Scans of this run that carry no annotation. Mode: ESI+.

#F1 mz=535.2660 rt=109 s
59.0629 0.42
119.0857 0.17
255.1565 0.37
263.1242 0.07
283.1855 0.10
339.2535 0.24
384.1791 0.07
476.2307 0.39
481.3678 0.07
499.3704 0.16
517.3878 0.16
518.2641 1.00
518.3832 0.07
518.3977 0.13

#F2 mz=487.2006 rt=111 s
59.0654 0.01
149.0939 0.01
157.0656 0.01
219.0528 0.12
263.1545 0.02
353.1310 0.06
406.3677 0.02
416.3461 0.02
444.2677 0.02
452.3917 0.02
469.3902 0.03
470.3732 0.02
470.3972 0.02
487.2029 1.00

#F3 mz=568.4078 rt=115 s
184.0727 0.21
492.3438 0.04
509.2639 0.03
510.3550 1.00
568.4069 0.25

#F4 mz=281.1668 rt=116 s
123.0324 0.04
149.0228 0.55
149.1334 0.03
150.0265 0.87
151.0269 1.00
205.0816 0.06
206.0895 0.07
207.0934 0.22
263.2362 0.04

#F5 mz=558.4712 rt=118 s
189.1638 0.05
207.1741 0.06
225.1826 0.11
245.2264 0.10
261.2074 0.14
263.2356 0.14
281.2441 1.00
299.2564 0.29
317.2683 0.51
469.4043 0.08
505.4264 0.39
523.4291 0.60
541.4438 0.35
558.4669 0.61

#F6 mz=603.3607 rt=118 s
300.1981 0.05
301.1399 0.22
323.1889 0.04
325.2106 1.00
486.2681 0.04
545.3254 0.03
545.3445 0.05
603.3566 0.65

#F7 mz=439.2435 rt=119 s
135.0797 0.04
159.1178 0.04
207.0978 0.04
263.1348 0.04
267.2870 0.04
319.1948 1.00
320.2014 0.04
379.2158 0.23
403.3577 0.04
421.2926 0.08
421.3754 0.06
422.3509 0.04
439.2498 0.68

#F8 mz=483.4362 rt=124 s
89.0601 0.18
90.0646 0.04
104.1067 0.04
133.0860 0.29
134.0895 0.11
177.1111 0.15
178.1142 0.06
195.1215 0.04
239.1472 0.04
283.1750 1.00
284.1784 0.92
466.3794 0.66

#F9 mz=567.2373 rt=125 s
59.0624 0.11
277.2072 0.01
319.1898 0.01
391.3372 0.01
466.1798 0.01
507.2745 0.01
507.3468 0.04
510.3388 0.02
526.2382 0.06
532.4352 0.02
532.4670 0.02
549.4641 0.03
550.4548 0.01
567.2365 1.00

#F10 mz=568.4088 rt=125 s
184.0718 0.10
492.3449 0.06
510.3539 1.00
568.4041 0.16

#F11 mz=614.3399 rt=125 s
104.1059 0.04
133.0895 0.04
177.1106 0.05
327.2833 0.05
415.2519 0.17
451.2139 0.26
473.2617 0.32
532.3364 0.96
554.3141 0.12
579.4747 0.10
597.4272 0.04
597.4507 0.07
597.5038 0.06
614.3361 1.00

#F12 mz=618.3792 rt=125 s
88.1127 0.26
531.2698 0.03
616.4107 0.01
618.3752 1.00

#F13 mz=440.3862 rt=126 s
89.0608 0.07
133.0866 0.08
134.0900 0.05
178.1132 0.04
239.1474 0.22
240.1529 0.28
241.1545 0.32
369.3065 0.04
377.3466 0.05
387.3270 0.10
405.3371 0.13
422.3552 0.06
423.3561 0.40
440.3826 1.00

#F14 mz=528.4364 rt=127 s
133.0857 0.04
134.0910 0.05
223.0465 0.03
327.1992 0.07
328.2047 0.15
329.2047 0.22
399.0683 0.03
455.1306 0.05
469.2711 0.09
485.2517 0.03
493.3791 0.04
511.1896 0.24
511.4012 0.13
528.4354 1.00

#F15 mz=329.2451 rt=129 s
59.0610 0.01
98.9857 0.12
109.1088 0.01
174.9932 0.03
176.9875 0.03
237.2093 0.02
251.0013 0.05
252.9992 0.04
253.0165 0.01
284.3047 0.01
294.2086 0.01
297.1586 0.01
312.3074 0.02
329.2473 1.00

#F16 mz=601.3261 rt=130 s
71.0626 0.17
345.2071 0.01
415.2591 0.01
532.2984 0.01
533.2578 0.01
533.2808 0.02
565.3663 0.01
583.3708 0.05
583.4870 0.01
601.3233 1.00

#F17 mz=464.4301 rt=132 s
88.1124 0.40
171.1371 1.00
223.1763 0.06
292.2968 0.24
310.3142 0.10
343.0157 0.09
372.0927 0.07
401.3351 0.16
411.3126 0.15
411.3277 0.06
429.3394 0.11
446.2972 0.29
447.3449 0.69
464.4319 0.66

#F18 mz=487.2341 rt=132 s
151.0501 0.04
197.0095 0.01
217.0969 0.12
235.1084 0.24
281.0682 0.19
406.3790 0.02
416.3548 0.01
431.1669 0.02
434.3804 0.02
443.3227 0.01
469.2249 0.01
470.3867 0.02
485.7068 0.01
487.2353 1.00

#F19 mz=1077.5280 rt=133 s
546.3503 0.46
547.2686 0.10
547.3547 0.34
589.3243 1.00

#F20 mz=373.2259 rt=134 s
246.2305 0.06
264.2362 0.08
283.2622 0.15
284.2674 0.48
295.1936 1.00
295.2237 0.09
338.2613 0.04
338.3079 0.12
355.1797 0.06
355.2229 0.27
355.2905 0.05
356.1065 0.09
356.2666 0.10
356.3197 0.11

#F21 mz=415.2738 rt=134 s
119.0855 0.06
295.1942 1.00
313.2079 0.05
355.2156 0.17
355.2487 0.06

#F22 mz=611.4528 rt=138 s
279.2333 0.17
280.2326 0.13
295.1950 0.72
296.2307 0.05
313.2050 0.06
355.2188 0.07
404.3609 0.08
524.3708 0.06
551.4338 1.00
558.4554 0.17
569.4406 0.05
576.4688 0.54
593.4601 0.05
594.4800 0.45

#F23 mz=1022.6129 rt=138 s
492.3437 1.00
546.3583 0.04
1022.5987 0.16

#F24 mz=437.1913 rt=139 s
217.0552 0.02
261.0412 0.04
295.1947 0.22
336.2175 0.04
355.2178 0.02
377.1271 0.10
377.1967 0.56
391.3477 0.02
437.1934 1.00

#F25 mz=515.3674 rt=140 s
247.1642 0.12
265.1761 0.15
273.1844 0.11
291.1965 0.06
293.1989 0.03
411.1686 0.08
444.3950 0.04
452.4245 0.03
455.1500 0.02
455.1967 0.02
462.3954 0.03
497.3766 0.02
498.4388 0.03
515.3687 1.00

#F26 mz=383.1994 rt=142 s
81.0710 0.02
119.0849 0.08
147.1152 0.02
211.0524 0.03
301.1409 0.54
301.2123 0.05
327.1317 0.04
383.1990 1.00

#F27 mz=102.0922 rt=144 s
60.0468 1.00
60.0832 0.14
102.0910 0.64

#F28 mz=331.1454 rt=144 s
149.0216 0.09
150.0257 0.06
174.9941 0.05
205.0998 0.17
206.0966 0.06
220.1254 0.64
225.0635 0.05
235.1464 0.72
236.1127 0.09
237.1635 0.09
251.1427 0.05
252.9934 0.04
314.1437 0.16
331.1434 1.00

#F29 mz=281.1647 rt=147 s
121.0270 0.04
122.0292 0.05
123.0336 0.04
149.0229 0.69
150.0263 0.93
151.0275 1.00
205.0823 0.04
206.0873 0.09
207.0901 0.23
281.1628 0.32

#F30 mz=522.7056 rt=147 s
88.1083 0.07
104.1072 0.19
125.0004 0.07
184.0746 1.00
339.2988 0.08
403.2145 0.08
459.2149 0.15
463.2311 0.08
468.3926 0.21
487.3997 0.08
504.3478 0.29
504.4131 0.31
505.3844 0.06
505.4091 0.08

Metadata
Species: Homo sapiens
Run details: treatment: subcutaneous leptin; material: serum; time: 1 month; method: positive mode QTOF; clinical group: fatty liver disease (NAFLD)
Study: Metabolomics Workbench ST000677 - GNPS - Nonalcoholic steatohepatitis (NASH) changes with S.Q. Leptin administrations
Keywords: Metabolomics Workbench, ST000677, MS analysis
